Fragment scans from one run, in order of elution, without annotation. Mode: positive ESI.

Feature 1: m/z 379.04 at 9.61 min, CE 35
Peak m/z, Rel. Int.
310.97, 999
309.99, 305

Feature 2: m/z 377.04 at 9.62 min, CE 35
Peak m/z, Rel. Int.
309.01, 999
307.92, 288

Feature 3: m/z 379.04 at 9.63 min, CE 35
Peak m/z, Rel. Int.
310.99, 999
310.01, 309

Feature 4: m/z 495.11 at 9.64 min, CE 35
Peak m/z, Rel. Int.
333.02, 999
406.19, 484
361.15, 406
404.99, 363
355.26, 232
486.80, 229
441.31, 202
380.83, 190
477.47, 189
317.11, 168
390.25, 165
348.70, 159
318.91, 155
448.88, 141
396.98, 140
362.34, 137
321.05, 115
205.35, 103
374.09, 83
315.33, 72
394.92, 67
336.88, 63
447.39, 48
272.93, 26
179.35, 23

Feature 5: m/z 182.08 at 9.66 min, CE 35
Peak m/z, Rel. Int.
165.13, 999
136.21, 268

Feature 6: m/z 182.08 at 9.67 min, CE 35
Peak m/z, Rel. Int.
165.13, 999
136.18, 259

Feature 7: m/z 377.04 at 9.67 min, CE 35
Peak m/z, Rel. Int.
309.00, 999
308.04, 397

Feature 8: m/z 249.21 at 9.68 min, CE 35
Peak m/z, Rel. Int.
173.06, 999
114.98, 275
231.10, 187
175.07, 79
117.23, 75
132.28, 73
101.15, 62
189.22, 60
202.97, 35
177.16, 31
240.10, 28
135.25, 27
171.65, 27
234.26, 24
193.09, 24

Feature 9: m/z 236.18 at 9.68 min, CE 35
Peak m/z, Rel. Int.
86.26, 999
87.27, 115
166.12, 23

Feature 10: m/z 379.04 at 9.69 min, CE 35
Peak m/z, Rel. Int.
310.96, 999
310.01, 304

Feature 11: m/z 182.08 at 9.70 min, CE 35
Peak m/z, Rel. Int.
165.12, 999
136.20, 264

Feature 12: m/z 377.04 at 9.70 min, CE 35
Peak m/z, Rel. Int.
308.97, 999
307.98, 295

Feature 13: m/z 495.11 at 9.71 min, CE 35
Peak m/z, Rel. Int.
448.89, 999
382.38, 437
404.72, 428
332.98, 395
161.51, 372
314.15, 310
366.05, 304
477.08, 204
336.89, 195
432.67, 190
338.92, 181
319.15, 173
349.26, 141
273.02, 106
478.23, 103
396.82, 91
374.78, 76
323.67, 67
174.96, 64
281.92, 60
476.10, 59
344.69, 52

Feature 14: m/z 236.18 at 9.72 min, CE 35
Peak m/z, Rel. Int.
86.26, 999
87.31, 121
166.11, 26

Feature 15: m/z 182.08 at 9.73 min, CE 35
Peak m/z, Rel. Int.
165.12, 999
136.19, 260

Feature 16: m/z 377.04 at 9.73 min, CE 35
Peak m/z, Rel. Int.
308.99, 999
307.99, 295

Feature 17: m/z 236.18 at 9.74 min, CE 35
Peak m/z, Rel. Int.
86.25, 999
87.24, 147
166.22, 28

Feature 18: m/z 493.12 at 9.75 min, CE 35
Peak m/z, Rel. Int.
416.47, 999
400.88, 948
475.70, 833
329.20, 797
359.24, 707
365.43, 644
394.02, 502
464.05, 369
460.86, 353
403.07, 332
262.23, 324
377.23, 269
183.19, 261
419.24, 250
244.79, 250
433.06, 245
271.03, 197
476.32, 189
294.14, 180
312.97, 139
448.97, 134
380.08, 119
364.34, 109
441.52, 102
317.15, 94
245.83, 80
231.12, 70

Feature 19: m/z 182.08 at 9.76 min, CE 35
Peak m/z, Rel. Int.
165.11, 999
136.19, 236

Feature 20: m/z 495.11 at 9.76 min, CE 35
Peak m/z, Rel. Int.
477.06, 999
360.92, 974
449.15, 805
189.06, 652
349.03, 593
402.93, 537
182.05, 349
257.24, 302
458.54, 295
366.29, 295
391.20, 227
478.31, 211
319.21, 206
272.20, 204
450.22, 204
227.94, 182
365.02, 180
336.84, 158
250.54, 151
251.38, 114
297.94, 91
324.43, 91
333.10, 78
330.97, 66

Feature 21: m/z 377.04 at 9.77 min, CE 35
Peak m/z, Rel. Int.
309.00, 999
308.00, 323

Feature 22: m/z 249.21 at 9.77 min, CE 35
Peak m/z, Rel. Int.
173.20, 999
115.23, 266
231.11, 185
117.21, 160
175.14, 110
132.24, 106
172.40, 92
101.14, 72
114.37, 68
189.13, 42
193.18, 29
174.40, 27
203.00, 26
86.39, 25
221.14, 23

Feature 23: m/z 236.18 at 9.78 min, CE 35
Peak m/z, Rel. Int.
86.27, 999
87.25, 118
166.25, 28

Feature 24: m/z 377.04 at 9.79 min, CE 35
Peak m/z, Rel. Int.
309.04, 999
308.00, 328

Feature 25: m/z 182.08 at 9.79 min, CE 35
Peak m/z, Rel. Int.
165.12, 999
136.20, 246

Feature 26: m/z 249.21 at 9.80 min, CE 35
Peak m/z, Rel. Int.
173.09, 999
115.02, 433
172.43, 137
117.23, 136
132.26, 99
175.01, 94
231.21, 89
101.21, 50
189.23, 39
100.56, 30
230.61, 28
86.39, 28

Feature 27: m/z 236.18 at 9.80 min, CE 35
Peak m/z, Rel. Int.
86.31, 999
87.29, 140
166.20, 36

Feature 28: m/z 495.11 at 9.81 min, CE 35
Peak m/z, Rel. Int.
448.96, 999
319.22, 881
452.24, 787
362.21, 581
435.15, 532
407.17, 484
421.15, 424
443.89, 399
428.05, 362
402.90, 306
273.14, 262
366.10, 240
207.19, 210
361.26, 205
466.29, 203
397.26, 190
353.02, 134
475.40, 130
379.19, 119
404.87, 104
215.41, 100
476.61, 91
203.10, 91
375.10, 76
289.55, 68
315.20, 60

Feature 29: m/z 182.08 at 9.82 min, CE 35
Peak m/z, Rel. Int.
165.14, 999
136.17, 253

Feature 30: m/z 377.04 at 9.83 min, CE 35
Peak m/z, Rel. Int.
309.01, 999
308.01, 313

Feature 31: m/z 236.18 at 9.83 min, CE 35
Peak m/z, Rel. Int.
86.29, 999
87.28, 185
166.13, 30

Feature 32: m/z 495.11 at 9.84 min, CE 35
Peak m/z, Rel. Int.
332.85, 999
359.72, 754
314.86, 638
449.59, 602
420.34, 551
448.92, 521
277.16, 474
445.97, 466
156.26, 441
360.96, 437
403.28, 430
213.35, 277
400.06, 250
335.15, 231
354.84, 192
405.40, 189
437.13, 181
397.03, 121
245.18, 104
242.99, 87
181.92, 78
390.73, 69

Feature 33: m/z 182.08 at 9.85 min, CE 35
Peak m/z, Rel. Int.
165.15, 999
136.28, 280

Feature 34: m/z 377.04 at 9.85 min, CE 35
Peak m/z, Rel. Int.
308.98, 999
307.98, 274

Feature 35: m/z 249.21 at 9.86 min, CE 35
Peak m/z, Rel. Int.
173.10, 999
115.25, 265
172.44, 168
132.28, 133
231.02, 131
114.49, 105
117.11, 101
175.16, 77
101.13, 57
189.03, 49
203.29, 40
193.20, 25
168.33, 24
240.42, 24
205.14, 20

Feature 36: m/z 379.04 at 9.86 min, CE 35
Peak m/z, Rel. Int.
310.97, 999
309.97, 295

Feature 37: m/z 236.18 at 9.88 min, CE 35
Peak m/z, Rel. Int.
86.32, 999
87.40, 116
166.19, 23

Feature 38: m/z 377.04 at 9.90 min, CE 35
Peak m/z, Rel. Int.
309.02, 999
308.01, 302

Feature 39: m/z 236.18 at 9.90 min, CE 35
Peak m/z, Rel. Int.
86.30, 999
87.30, 110
166.26, 27

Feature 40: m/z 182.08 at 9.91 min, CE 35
Peak m/z, Rel. Int.
165.10, 999
136.20, 236

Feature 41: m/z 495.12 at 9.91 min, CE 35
Peak m/z, Rel. Int.
477.07, 999
346.00, 875
459.01, 833
273.21, 730
468.08, 727
360.97, 724
291.55, 717
362.29, 587
336.79, 498
394.67, 401
293.90, 327
448.81, 325
255.10, 291
358.88, 289
333.00, 257
396.65, 233
360.07, 216
320.52, 207
272.56, 206
199.18, 190
306.94, 189
434.95, 183
245.06, 180
205.14, 134
186.91, 133
310.81, 100
436.05, 91

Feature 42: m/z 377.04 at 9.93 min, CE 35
Peak m/z, Rel. Int.
309.00, 999
308.01, 299

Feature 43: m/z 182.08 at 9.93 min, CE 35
Peak m/z, Rel. Int.
165.13, 999
136.18, 264

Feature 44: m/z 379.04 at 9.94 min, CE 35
Peak m/z, Rel. Int.
310.97, 999
310.04, 354

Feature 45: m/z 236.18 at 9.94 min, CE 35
Peak m/z, Rel. Int.
86.28, 999
87.29, 143
166.20, 34

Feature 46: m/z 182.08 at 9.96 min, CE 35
Peak m/z, Rel. Int.
165.17, 999
136.23, 252

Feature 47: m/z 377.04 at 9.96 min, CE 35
Peak m/z, Rel. Int.
309.02, 999
308.00, 308

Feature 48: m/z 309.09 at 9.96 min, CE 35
Peak m/z, Rel. Int.
179.13, 999
180.18, 919
162.10, 307
163.17, 272
234.13, 257
291.12, 112
233.11, 100
144.16, 43
292.12, 29
116.20, 25

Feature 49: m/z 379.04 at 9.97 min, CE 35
Peak m/z, Rel. Int.
310.99, 999
310.00, 303
250.20, 68

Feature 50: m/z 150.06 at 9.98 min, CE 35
Peak m/z, Rel. Int.
133.13, 999
104.15, 321

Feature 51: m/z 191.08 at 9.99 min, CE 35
Peak m/z, Rel. Int.
173.06, 999
150.16, 513
163.13, 486
181.91, 255
145.12, 213
167.74, 199
149.30, 190
121.32, 157
131.37, 134
147.21, 125
174.05, 122
135.14, 95
109.26, 87
161.84, 87
143.00, 77
95.45, 72
126.35, 69
123.23, 68
144.13, 62
170.57, 60
120.69, 43
127.28, 42
71.25, 36
105.24, 36
169.57, 32

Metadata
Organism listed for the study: Spinacia oleracea
MS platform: LTQ-FT (Thermo Fisher Scientific)
Run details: tissue: leaf; organism: Spinacia oleracea; cultivar: Kanaji
Title: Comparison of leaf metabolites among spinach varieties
